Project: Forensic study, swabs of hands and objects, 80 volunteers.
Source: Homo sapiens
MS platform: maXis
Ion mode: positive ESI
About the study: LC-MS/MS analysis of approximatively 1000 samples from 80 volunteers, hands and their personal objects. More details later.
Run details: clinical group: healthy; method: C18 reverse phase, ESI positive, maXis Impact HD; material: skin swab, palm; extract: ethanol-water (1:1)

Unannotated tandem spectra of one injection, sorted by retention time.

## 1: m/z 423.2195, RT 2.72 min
95.0889:9 107.0320:9 139.0466:8 248.0994:8 302.1109:9 331.2056:9 337.0048:10 386.7445:9 410.2944:9 423.2167:100

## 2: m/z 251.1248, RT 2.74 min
100.9871:39 103.0773:45 114.1002:47 156.0756:49 162.0422:46 173.0616:39 184.0709:49 233.1151:41 243.0744:42 251.1211:100

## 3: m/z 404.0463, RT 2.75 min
146.0428:10 161.0668:15 177.0654:25 178.0494:19 178.0680:12 304.9789:61 305.9676:26 386.2209:9 402.1812:11 404.0493:100

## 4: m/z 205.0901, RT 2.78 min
142.1203:4 154.0240:4 161.0636:20 169.1175:4 174.0763:7 183.0754:20 187.0146:3 189.0410:8 189.0618:4 205.0903:100

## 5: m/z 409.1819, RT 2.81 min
89.0639:24 225.1086:24 238.1469:23 239.0742:30 246.0213:28 278.1575:34 297.1899:25 407.1830:100 407.2362:25 409.1822:69

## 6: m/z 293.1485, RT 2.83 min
99.0848:12 123.0558:19 145.0594:7 184.1276:9 207.0796:9 275.1413:10 276.1409:7 277.1178:8 285.1220:7 293.1474:100

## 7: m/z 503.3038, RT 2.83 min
89.0590:100 89.0737:33 133.0837:42 133.1022:44 177.1136:51 221.1323:40 229.0667:38 294.0831:29 459.2662:37 489.2806:35

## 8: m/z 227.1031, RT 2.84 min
127.1134:10 167.0748:14 183.0719:18 189.0380:11 190.0495:12 191.1830:11 205.0678:19 206.0910:11 209.1527:18 227.1031:100

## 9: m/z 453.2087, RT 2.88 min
159.0951:14 177.0593:24 239.0889:39 277.1172:21 278.0866:14 283.1371:16 393.2203:21 420.2104:14 451.2162:100 453.2100:76

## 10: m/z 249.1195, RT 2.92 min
111.0792:66 139.0730:52 149.0926:37 175.0988:53 189.0460:41 213.1103:76 227.1025:99 231.1217:100 233.0615:53 239.1081:42

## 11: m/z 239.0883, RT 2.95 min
95.0889:20 155.1210:21 178.0580:18 192.1269:20 193.1201:18 208.0590:19 221.1002:19 224.1076:20 230.0990:23 239.0869:100

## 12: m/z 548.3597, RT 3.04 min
89.0596:37 133.0849:65 177.1118:45 307.1589:16 308.6659:18 329.1593:23 353.2027:16 503.3089:36 530.3175:20 548.3559:100

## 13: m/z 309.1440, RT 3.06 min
121.0793:10 139.0489:16 227.1847:11 245.0587:15 251.0813:11 251.1267:14 271.1686:11 275.1635:10 285.6893:10 309.1427:100

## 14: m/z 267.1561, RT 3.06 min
85.0321:16 97.1017:15 158.9922:14 175.1099:14 181.1134:16 185.1458:14 196.0288:15 240.0957:15 247.0825:14 267.1582:100

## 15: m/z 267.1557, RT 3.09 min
146.1459:58 179.0832:63 187.0658:57 203.1067:58 206.0623:63 233.1180:57 248.1102:59 249.1134:100 250.1101:75 250.1530:58

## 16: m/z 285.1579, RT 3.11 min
85.0687:65 95.0907:58 111.0440:58 124.9685:59 125.0930:67 137.0308:74 196.0843:57 202.1079:59 266.1587:62 267.1648:100

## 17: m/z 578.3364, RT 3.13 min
103.0382:64 121.0792:37 233.0845:38 235.1346:37 267.1584:45 337.1220:43 458.3359:41 467.1277:41 561.2995:67 578.3351:100

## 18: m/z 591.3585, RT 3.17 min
89.0613:32 117.0837:12 133.0850:63 177.1096:48 178.1203:15 221.1368:23 309.1496:18 309.1945:16 397.2413:12 591.3627:100

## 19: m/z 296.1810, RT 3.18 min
124.0800:60 133.0849:82 155.1060:63 176.0845:53 177.1105:73 199.1222:100 239.2432:52 248.1460:52 268.1880:57 274.1501:52

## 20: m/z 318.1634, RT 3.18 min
102.0635:42 124.0784:78 133.0865:100 155.0961:57 198.1161:43 229.1426:52 245.0586:44 297.1040:63 308.0722:45 318.1621:59

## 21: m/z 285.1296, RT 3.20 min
130.0779:8 141.0965:7 141.1668:7 169.0864:7 196.0793:7 198.1698:7 234.0817:7 247.7647:8 273.1073:7 285.1312:100

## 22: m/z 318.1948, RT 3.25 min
89.0590:57 133.0859:59 146.0908:41 167.0377:100 177.1124:74 199.1238:82 204.0697:40 225.0878:38 229.0869:39 300.2237:39

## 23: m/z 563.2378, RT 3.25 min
245.0689:42 286.1601:24 300.1204:35 301.0908:39 318.1677:25 319.1109:100 323.1392:33 402.2685:25 548.4238:48 563.2380:67

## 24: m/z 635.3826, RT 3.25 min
89.0602:67 177.1156:100 227.0964:72 299.1672:65 309.1946:81 332.6577:77 359.1129:66 375.1552:73 531.5176:67 635.3734:70

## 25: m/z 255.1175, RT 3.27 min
89.0619:25 109.9866:25 158.0685:25 193.1199:25 218.1216:44 220.1374:25 245.0741:31 246.0928:25 253.1372:48 255.1176:100

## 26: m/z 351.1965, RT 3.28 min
79.0746:30 89.0599:100 133.0850:94 144.0762:70 166.0860:28 177.1083:51 188.1034:54 210.1121:35 266.1734:28 310.0844:73

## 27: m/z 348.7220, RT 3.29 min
89.0602:62 103.0419:41 133.0866:100 144.0709:41 177.1091:42 199.1224:47 221.1356:56 265.1568:43 310.0785:52 340.2054:47

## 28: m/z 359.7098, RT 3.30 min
89.0589:84 163.0736:65 175.0888:75 177.0926:50 188.1096:53 199.1229:50 240.1074:55 307.1796:53 351.2002:100 351.6970:68

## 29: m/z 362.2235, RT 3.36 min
89.0603:66 155.0977:86 177.1135:100 199.1178:48 233.0699:44 233.1124:46 234.1971:43 267.2063:45 312.1616:48 327.2259:52

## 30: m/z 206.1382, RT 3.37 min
105.0668:81 141.0950:97 150.1018:70 161.0570:71 162.1031:78 171.0940:90 181.0190:100 181.9493:97 195.0284:71 195.0839:85

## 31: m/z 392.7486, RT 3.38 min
89.0609:88 133.0844:100 177.1115:46 188.1048:49 199.1237:59 210.1133:35 221.1376:80 243.1477:32 254.1393:38 384.2306:72

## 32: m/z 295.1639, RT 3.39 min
95.0541:34 98.1074:39 107.0649:36 121.0398:82 135.0801:37 277.1562:46 278.1526:41 279.1433:43 279.1654:43 295.1610:100

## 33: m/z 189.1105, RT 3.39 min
91.0523:70 97.0999:59 98.9559:58 99.0778:100 100.0864:64 116.0858:56 125.9864:56 143.1017:60 170.0363:59 171.1346:68

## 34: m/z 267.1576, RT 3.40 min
107.0813:50 160.0669:53 182.7840:57 186.0368:51 192.0717:55 209.1168:89 218.8094:54 231.1464:89 233.1212:86 267.1544:100

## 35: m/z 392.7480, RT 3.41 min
111.1154:41 133.0868:61 155.0966:65 177.1077:100 199.1261:98 219.0962:55 221.1357:46 359.1522:44 359.2333:41 391.2235:58

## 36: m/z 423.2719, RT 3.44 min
89.0609:78 133.0854:100 177.1062:55 182.0509:38 199.1218:40 232.1275:57 235.1224:35 265.1600:49 406.2529:45 417.2494:51

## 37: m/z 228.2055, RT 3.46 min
105.0333:42 107.1059:10 123.0373:10 137.1309:11 149.0586:100 150.0627:20 151.0797:10 184.1679:9 198.1273:10 211.0955:20

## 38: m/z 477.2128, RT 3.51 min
93.8774:36 199.0717:49 242.1116:37 265.1375:41 267.1234:60 279.1379:39 286.7760:36 297.1453:91 298.1562:100 327.0594:36

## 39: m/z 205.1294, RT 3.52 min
159.1145:23 159.1627:22 165.9984:19 171.0537:19 172.0874:26 179.1205:19 185.9934:20 194.0964:21 196.1340:21 205.1286:100

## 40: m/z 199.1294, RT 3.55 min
113.0916:22 123.0824:27 136.1179:23 167.0578:51 175.0275:25 176.0660:28 183.0339:21 183.0877:37 188.0894:25 199.1298:100

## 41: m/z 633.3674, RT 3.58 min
137.0611:65 175.0940:62 197.1324:63 224.7745:63 235.1011:65 306.1526:83 351.1819:74 433.1857:88 622.3441:64 633.3647:100

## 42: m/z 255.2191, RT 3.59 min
123.1187:20 181.1143:15 220.0667:13 220.1257:13 235.0676:15 236.1142:16 237.0284:13 238.0670:16 239.1786:17 255.2157:100

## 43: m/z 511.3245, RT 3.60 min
89.0608:100 133.0856:96 177.1137:74 210.1152:46 221.2065:38 276.1488:60 494.3011:76 494.7883:40 502.8224:90 509.2713:39

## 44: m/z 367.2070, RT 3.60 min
99.0427:24 101.0669:25 167.0039:23 193.1200:25 243.1469:24 251.1242:27 277.1822:29 318.2029:24 365.1937:65 367.2106:100

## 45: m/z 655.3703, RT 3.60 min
133.0840:71 177.1114:64 243.1219:73 273.1066:54 294.1680:56 351.2223:77 448.1412:61 507.2762:55 592.3376:60 593.3383:100

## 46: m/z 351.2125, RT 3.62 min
105.0707:22 149.0973:24 166.0854:23 235.0938:32 247.1761:21 251.1221:35 299.1943:22 313.1275:27 331.2267:22 351.2100:100

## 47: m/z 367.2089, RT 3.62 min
127.1535:36 133.0897:36 135.0762:59 155.0861:39 166.0828:33 251.1381:33 285.0981:42 365.1459:50 365.1945:66 367.2083:100

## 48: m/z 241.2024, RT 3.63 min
84.0451:6 95.0881:6 105.0401:6 123.1149:8 124.1210:6 166.0520:6 200.0879:6 225.2634:6 234.1145:7 241.2024:100

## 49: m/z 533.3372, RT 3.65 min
103.0381:50 133.0853:91 232.1339:28 245.1332:40 379.2045:30 457.2385:28 477.4959:29 516.8304:45 525.3250:45 527.3127:100

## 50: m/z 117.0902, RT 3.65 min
89.0619:100 117.0892:98

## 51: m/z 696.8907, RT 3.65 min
108.0625:32 133.0852:54 219.1196:35 327.2027:49 447.1399:36 602.4456:45 635.3578:95 636.3632:100 677.4010:34 689.8754:31

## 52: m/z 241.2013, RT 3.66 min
108.0915:25 124.1219:24 140.1396:23 154.1222:21 194.0604:23 194.0927:27 201.0959:22 207.1452:26 232.1205:24 241.2025:100

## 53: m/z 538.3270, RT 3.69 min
127.0347:48 133.0895:79 155.0960:100 190.1342:46 242.0678:45 281.1277:59 400.2133:59 501.1563:48 518.2730:64 538.3211:52

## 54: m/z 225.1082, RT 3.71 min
141.9540:30 143.9910:28 149.0730:29 189.1227:31 193.0770:29 201.0930:33 203.0741:29 213.0547:33 213.0750:33 225.1069:100

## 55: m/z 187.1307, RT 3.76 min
86.1023:26 101.1089:22 123.1152:22 133.0486:21 136.9867:28 140.1198:23 151.1116:24 156.0685:27 163.1154:100 164.1095:25

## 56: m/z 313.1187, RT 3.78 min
139.1144:6 149.0588:13 149.1337:6 202.1431:5 209.0866:6 240.1172:6 268.1620:6 281.7415:6 296.1454:6 313.1187:100

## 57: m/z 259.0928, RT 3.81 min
83.0765:44 100.1039:41 171.1375:67 175.0992:36 189.1514:39 193.0342:44 200.1666:38 214.1296:47 226.0129:45 259.0925:100

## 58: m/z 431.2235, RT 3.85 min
87.0420:57 102.0708:60 103.0774:59 151.0775:100 177.1161:79 233.0031:94 310.1943:58 378.2653:62 388.2669:59 395.1914:69

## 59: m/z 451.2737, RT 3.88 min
180.0824:21 215.1281:28 221.1416:25 241.1382:20 269.1561:19 347.1806:27 435.2462:41 449.2335:19 449.2445:21 451.2706:100

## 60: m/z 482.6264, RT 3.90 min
89.0606:29 124.0781:38 133.0830:83 146.0936:43 155.0966:33 177.0856:31 177.1100:100 199.1234:31 221.1346:45 437.2384:32

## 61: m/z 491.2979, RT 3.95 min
133.0854:100 155.0987:87 166.0907:61 199.1217:79 265.1790:66 271.1730:51 381.0965:50 401.1968:52 489.2253:54 489.3719:55

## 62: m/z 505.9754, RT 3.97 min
89.0602:80 102.0668:70 124.0785:53 131.0650:44 133.0870:59 177.1105:100 245.1398:61 261.1383:44 390.7499:44 479.5273:45

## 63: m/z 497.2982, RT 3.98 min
183.0771:49 192.0993:58 215.1376:100 290.1283:53 439.2240:55 440.2399:61 452.2412:49 495.2511:56 495.2970:69 497.2964:54

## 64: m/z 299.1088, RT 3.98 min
194.9088:7 199.1080:7 237.2459:8 247.1107:7 277.0500:8 277.1295:7 279.1236:7 297.1337:10 297.2585:7 299.1097:100

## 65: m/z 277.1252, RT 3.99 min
133.0453:36 157.0489:100 157.0759:36 158.0502:52 162.1094:33 203.0905:61 206.9995:38 213.0724:38 235.1592:36 257.1224:35

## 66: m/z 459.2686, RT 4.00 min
88.0444:55 154.1185:93 175.1021:85 228.1551:61 250.8056:55 278.1397:55 383.8723:55 416.2577:100 457.1912:99 459.2655:81

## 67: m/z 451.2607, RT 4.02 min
91.0143:33 102.0690:34 110.1077:31 215.0851:32 242.1238:33 247.1451:39 333.1219:41 417.2166:35 449.2589:100 449.3093:32

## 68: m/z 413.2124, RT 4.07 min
173.0722:16 177.1151:17 195.1089:33 210.1116:16 211.1271:18 239.1199:31 355.0975:17 363.2273:20 411.1890:19 413.2138:100

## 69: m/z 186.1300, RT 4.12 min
95.0152:12 109.1032:11 127.0966:20 145.1039:19 162.0054:11 163.1127:100 164.1142:25 181.1234:30 182.1229:10 186.1289:54

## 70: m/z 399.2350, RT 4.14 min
83.0893:30 121.0947:33 131.0702:29 229.1379:31 239.1879:33 240.1504:31 263.1498:35 291.1551:37 396.2586:39 399.2353:100

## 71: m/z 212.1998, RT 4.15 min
124.1144:21 167.1091:18 173.1188:17 181.0517:19 190.0683:17 195.1221:20 200.1019:21 201.0620:18 204.1404:16 212.1996:100

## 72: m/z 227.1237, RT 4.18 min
123.1242:16 167.1013:17 181.1212:18 194.9724:18 198.0936:17 209.1497:20 211.1699:20 217.1626:18 224.9592:20 227.1250:100

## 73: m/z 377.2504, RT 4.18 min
163.1167:43 173.1319:44 217.1437:69 245.1238:45 257.0933:52 288.1369:44 327.1330:46 358.1674:45 359.2317:100 360.2520:53

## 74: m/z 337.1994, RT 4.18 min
152.0634:28 176.0791:27 177.0961:35 192.1514:26 219.1091:30 279.1273:27 284.1489:26 302.1483:28 320.2271:35 337.1957:100

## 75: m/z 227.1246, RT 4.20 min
105.0320:26 135.0415:23 167.0706:28 167.0996:23 199.1303:26 206.0651:30 209.1502:23 211.0574:35 218.0336:24 227.1249:100

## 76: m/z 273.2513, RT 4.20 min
89.0639:16 177.1650:15 211.1281:16 212.2001:100 213.1998:20 215.0208:15 231.1342:16 243.1020:31 250.1541:15 273.2486:35

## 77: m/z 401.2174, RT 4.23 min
97.0993:89 133.0877:82 155.1049:53 175.0984:100 213.1103:57 221.0739:61 276.1544:56 285.1948:61 297.1046:56 313.1176:59

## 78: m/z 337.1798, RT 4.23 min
86.1080:72 177.0225:83 193.0817:72 211.1213:66 215.0941:69 290.1558:75 290.2065:69 291.0793:65 298.1712:67 302.1817:100

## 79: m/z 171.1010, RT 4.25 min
93.0712:66 97.0667:60 99.0454:47 101.0275:62 107.0851:55 125.0942:56 130.0121:72 143.9914:44 156.0312:57 171.1035:100

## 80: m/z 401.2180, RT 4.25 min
83.0514:30 101.0672:27 129.0551:29 187.1179:31 189.1082:41 324.2224:27 361.1921:39 370.1288:27 385.2214:29 401.2217:100

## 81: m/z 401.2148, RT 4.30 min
125.0924:54 173.9412:35 175.1073:36 189.1160:36 218.0895:36 227.1702:51 245.1411:70 284.1693:36 331.2233:38 401.2119:100

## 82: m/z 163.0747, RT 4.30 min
83.0839:34 88.8839:31 105.0319:39 107.0648:25 126.0018:29 127.0909:30 139.9786:29 144.9923:22 163.0707:100

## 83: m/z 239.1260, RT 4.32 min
95.0074:22 124.1189:22 163.0740:57 164.0754:31 166.0701:18 195.0864:18 203.0968:19 205.0904:19 221.1060:19 239.1237:100

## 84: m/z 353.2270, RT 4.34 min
129.0571:57 133.0806:64 166.1675:59 187.0822:65 221.1208:59 224.0570:71 237.1111:94 247.1232:60 337.3038:59 351.1906:100

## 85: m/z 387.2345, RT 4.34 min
125.0944:49 143.1086:34 204.1464:44 204.9823:36 243.1363:40 342.1219:36 346.6705:36 371.3108:35 385.1921:61 387.2393:100

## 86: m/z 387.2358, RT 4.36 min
100.9892:26 152.0810:33 184.1359:22 189.1081:24 233.1164:23 264.1444:23 310.1803:22 343.1526:25 369.2696:35 387.2392:100

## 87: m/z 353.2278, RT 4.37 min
81.0742:88 109.1006:83 195.0919:80 230.1836:73 253.1568:70 257.1067:73 283.1352:100 289.1847:74 296.1118:79 351.1980:78

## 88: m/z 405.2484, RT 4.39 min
80.0554:71 171.1085:68 181.0897:80 199.0915:71 232.1362:76 285.1727:73 294.3017:69 295.1310:80 371.2300:100 387.2328:99

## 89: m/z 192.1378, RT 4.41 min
109.0321:13 119.0507:45 127.1113:12 130.9947:11 151.0458:12 156.8069:11 161.0823:13 162.0627:12 175.0997:11 192.1393:100

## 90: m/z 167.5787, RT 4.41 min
84.9632:69 97.9854:39 125.9845:37 139.0421:49 139.1241:40 139.1429:39 143.9991:100 151.0092:43 151.0966:43 155.1063:47

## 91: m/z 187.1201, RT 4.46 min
96.0897:35 99.0448:24 114.9639:23 123.0758:22 130.9997:30 163.1118:28 169.1145:23 174.0567:26 181.8579:28 187.1193:100

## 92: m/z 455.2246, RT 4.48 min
89.0641:30 124.0799:29 133.0835:27 177.1131:22 219.1123:20 239.1211:60 243.1362:23 267.1273:45 453.2829:21 455.2190:100

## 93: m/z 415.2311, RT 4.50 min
84.0561:18 115.0940:21 125.0936:41 153.0974:20 189.1094:20 199.1266:31 227.1256:60 295.1782:20 303.1861:21 415.2314:100

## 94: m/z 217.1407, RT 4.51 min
101.0530:76 101.9662:84 153.0949:58 155.0689:58 158.1537:54 161.0997:71 194.0826:100 206.0795:73 213.0752:54 217.1427:82

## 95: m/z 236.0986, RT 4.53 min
91.0523:35 153.0213:34 153.0902:36 154.0361:33 159.0150:41 171.0306:42 180.1065:42 213.0987:31 229.0540:31 236.0965:100

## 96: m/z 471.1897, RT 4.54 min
102.0748:19 111.0674:19 133.0852:30 245.0706:37 248.0150:20 301.0929:33 319.1158:27 435.3117:28 469.2758:34 471.1905:100

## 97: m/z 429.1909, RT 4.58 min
121.1014:61 210.1087:56 249.1468:64 249.1871:55 262.1161:73 276.0982:62 279.1165:54 411.2364:100 427.1505:67 427.2434:71

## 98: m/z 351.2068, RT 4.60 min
81.0760:78 109.0611:78 195.1089:81 217.1925:88 229.0270:95 243.0281:81 281.1484:84 289.1712:92 292.0245:84 333.1769:100

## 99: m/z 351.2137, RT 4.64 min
135.0947:22 145.1001:26 183.1200:21 185.0890:20 239.1387:27 265.1010:27 315.1854:20 340.1538:24 341.1701:21 351.2092:100

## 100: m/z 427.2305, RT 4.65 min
80.0535:37 95.0830:38 121.0421:40 159.0724:33 234.1147:33 241.1009:30 398.2237:32 425.2709:34 425.7213:34 427.2258:100
